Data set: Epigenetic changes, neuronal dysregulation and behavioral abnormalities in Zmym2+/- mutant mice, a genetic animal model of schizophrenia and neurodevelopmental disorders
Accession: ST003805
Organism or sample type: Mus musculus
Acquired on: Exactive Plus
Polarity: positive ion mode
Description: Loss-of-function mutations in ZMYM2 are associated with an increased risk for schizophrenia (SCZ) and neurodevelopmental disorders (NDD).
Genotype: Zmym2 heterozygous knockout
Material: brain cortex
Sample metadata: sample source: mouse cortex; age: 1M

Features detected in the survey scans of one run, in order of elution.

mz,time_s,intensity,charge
505.499,617,1.1e5,1
600.557,618,3.1e5,1
817.716,618,3.1e5,1
817.655,618,1.2e5,-
605.513,618,1.9e5,1
626.573,619,1.0e5,1
802.668,619,8.6e4,1
782.605,619,1.9e5,1
804.586,619,9.5e4,1
852.650,619,7.2e4,1
689.570,619,6.7e5,1
705.545,619,2.0e5,1
694.635,619,1.9e5,-
569.434,619,1.4e5,-
698.629,620,2.6e5,1
804.685,620,2.7e5,1
916.676,620,9.6e4,1
699.591,621,2.9e5,1
695.639,621,8.7e4,-
652.661,621,1.0e5,-
515.481,622,1.7e5,-
561.361,622,1.1e5,1
808.621,622,2.3e5,1
510.525,622,2.1e5,1
493.499,622,1.4e5,1
828.687,622,1.1e5,1
830.602,622,9.4e4,1
810.600,622,3.0e5,1
763.605,622,1.9e5,-
786.604,622,1.5e5,-
776.560,622,8.4e4,-
793.559,622,8.2e4,-
830.699,623,1.9e5,1
920.713,623,1.5e5,1
553.496,623,9.6e4,-
823.665,623,3.2e5,1
548.539,623,1.8e5,1
880.679,623,1.6e5,1
839.718,625,1.4e5,-
862.712,625,3.2e5,1
843.670,625,1.6e5,-
789.655,625,9.2e4,-
838.714,625,2.4e5,-
840.728,625,1.8e5,1
749.551,625,1.1e5,1
884.712,626,1.1e5,1
758.609,626,9.8e4,1
945.811,626,2.5e5,1
744.594,626,1.6e5,1
923.829,626,8.9e4,1
860.640,627,1.1e5,1
897.715,627,9.4e4,-
503.481,627,1.3e5,1
849.677,627,1.2e5,-
868.678,627,1.0e5,-
812.654,628,3.2e5,1
614.573,628,2.2e5,1
619.528,628,1.5e5,-
541.497,628,1.2e5,1
856.717,628,9.8e4,1
536.541,629,2.1e5,-
450.157,629,1.2e5,-
710.630,629,1.0e5,-
631.565,629,7.7e4,1
633.580,629,1.7e5,1
611.598,629,8.2e4,-
1022.759,629,8.0e4,1
865.675,631,1.2e5,1
979.574,631,1.2e5,-
978.571,631,9.6e4,-
979.239,632,1.4e5,-
1013.307,632,7.5e4,1
675.591,632,1.1e5,1
978.905,632,1.7e5,1
673.555,632,9.3e4,1
922.292,632,8.1e4,1
670.635,632,7.6e4,-
429.241,632,7.2e4,-
657.580,633,4.9e5,1
652.625,633,1.7e5,1
367.321,633,1.7e5,1
666.640,633,9.0e4,1
383.331,633,8.0e4,-
659.595,634,2.4e5,1
979.671,634,2.1e5,-
369.337,634,1.6e5,-
668.656,634,7.8e4,-
637.613,634,1.3e5,-
830.663,634,2.5e5,1
962.680,634,1.4e5,1
793.560,634,1.0e5,-
636.666,634,8.4e4,1
455.833,634,7.5e4,-
980.673,635,1.4e5,1
876.724,635,7.8e4,-
817.612,635,3.3e5,-
833.584,635,9.1e4,1
818.616,636,2.0e5,-
974.758,636,1.1e5,-
524.541,637,5.5e5,1
899.730,637,3.4e5,1
507.514,637,3.0e5,1
529.496,637,3.2e5,1
545.472,637,7.6e4,-
975.761,637,7.3e4,-
898.727,637,5.3e5,-
612.593,638,2.8e5,1
617.549,638,2.1e5,1
683.596,638,1.1e5,-
700.659,639,7.2e4,-
717.578,640,8.9e4,1
710.667,640,9.0e4,1
701.606,640,5.4e5,1
696.651,640,3.3e5,1
517.496,640,8.8e4,-
824.657,640,8.8e4,-
555.512,641,5.7e5,1
874.654,641,5.1e5,1
788.654,641,1.4e5,1
896.636,641,1.1e5,1
712.646,641,6.6e5,1
533.530,641,3.0e5,1
564.572,641,2.9e5,-
571.486,641,1.4e5,1
733.577,641,1.3e5,-
726.661,642,1.8e5,1
717.602,642,4.3e5,1
628.589,643,2.5e5,1
727.622,643,2.8e5,1
722.667,643,1.8e5,1
633.544,643,1.4e5,1
922.728,643,1.0e5,1
832.715,643,9.8e4,1
1024.774,643,9.5e4,1
449.154,646,5.1e5,-
626.609,646,1.8e5,1
631.564,646,1.3e5,1
886.727,646,3.7e5,1
1074.790,646,3.1e5,1
751.622,648,8.7e4,-
543.512,648,2.1e5,-
576.572,648,1.8e5,1
538.557,648,2.7e5,1
521.530,648,1.4e5,1
743.618,649,1.3e5,-
581.528,649,9.7e4,1
738.661,649,1.6e5,1
1050.790,651,4.1e5,1
715.622,652,1.5e5,1
817.612,652,8.7e4,1
710.666,652,8.3e4,1
564.572,653,3.2e5,-
531.512,653,2.0e5,1
642.604,653,1.7e5,-
569.528,653,1.6e5,-
526.557,653,1.6e5,-
661.611,653,8.7e4,-
353.267,653,7.7e5,1
734.571,653,7.3e5,-
381.298,653,5.9e5,1
331.285,653,4.4e5,1
788.617,653,4.2e5,1
782.570,653,3.6e5,1
810.602,653,3.5e5,1
359.316,653,3.2e5,-
762.599,653,2.9e5,-
806.571,653,1.8e5,-
376.343,653,1.4e5,-
786.602,653,1.2e5,-
976.775,653,7.7e4,1
643.607,654,8.4e4,-
578.588,654,8.3e4,-
842.709,654,1.1e5,1
847.665,655,9.0e4,-
685.612,655,1.1e5,1
647.560,656,1.2e5,-
703.624,656,1.1e5,1
842.746,656,7.2e4,-
687.627,657,1.0e5,1
900.743,657,3.4e5,1
645.580,657,1.7e5,-
698.667,657,7.6e4,-
1003.793,658,3.1e5,1
640.625,658,2.4e5,1
1002.790,658,4.4e5,-
764.677,659,1.2e5,1
566.623,659,7.8e4,-
769.633,659,9.2e4,1
1076.805,660,1.4e5,1
688.589,660,7.5e4,-
1026.789,660,1.2e5,1
752.677,661,1.3e5,1
693.545,661,9.2e4,1
557.527,661,3.7e5,1
757.633,661,1.0e5,1
573.502,662,1.3e5,-
536.549,662,1.1e5,-
552.572,662,6.0e5,1
535.545,663,2.8e5,-
738.697,663,1.4e5,1
